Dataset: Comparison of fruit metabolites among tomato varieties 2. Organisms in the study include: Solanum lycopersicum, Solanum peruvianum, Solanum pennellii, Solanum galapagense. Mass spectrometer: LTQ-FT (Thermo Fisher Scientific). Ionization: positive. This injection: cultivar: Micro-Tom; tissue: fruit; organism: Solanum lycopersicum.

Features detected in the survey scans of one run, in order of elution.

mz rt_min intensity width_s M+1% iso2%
195.088 11.48 1.2e4 30 - -
324.207 11.57 9.5e3 26 - -
338.253 11.60 1.5e4 16 - -
173.129 11.60 1.2e4 7 - -
252.217 11.60 8.6e3 14 - -
224.111 11.63 1.5e4 12 - -
811.373 11.63 5.6e3 22 - -
286.102 11.65 3.4e4 9 - -
245.075 11.65 3.1e4 9 - -
610.273 11.68 2.2e4 11 - -
182.082 11.68 1.5e4 23 - -
207.159 11.68 1.2e4 9 - -
469.353 11.74 2.2e4 54 - -
142.097 11.74 1.1e4 28 - -
376.041 11.77 1.6e4 16 - -
610.210 11.77 1.4e4 29 - -
376.045 11.77 7.2e3 14 - -
132.102 11.80 3.6e4 7 - -
448.180 11.80 3.5e4 7 - -
188.055 11.80 2.4e4 7 - -
381.035 11.80 1.5e4 18 - -
307.149 11.83 2.8e4 7 - -
810.373 11.87 1.6e4 133 108 -
380.300 11.90 5.6e4 14 - -
173.127 11.90 4.3e4 11 - -
382.029 11.90 1.3e4 21 - -
132.102 11.92 6.0e4 9 - -
609.258 11.95 2.0e4 12 - -
171.076 11.95 1.3e4 25 - -
249.206 11.98 3.1e4 26 - -
198.185 11.98 1.1e4 13 - -
380.025 11.98 7.7e3 9 - -
475.191 12.04 4.1e4 8 - -
465.172 12.04 4.0e4 8 - -
188.055 12.12 5.6e4 8 - -
551.194 12.17 6.6e4 6 - -
811.380 12.22 8.6e3 23 - -
338.253 12.25 3.3e4 16 - -
268.110 12.25 1.3e4 12 - -
609.257 12.30 2.0e4 16 - -
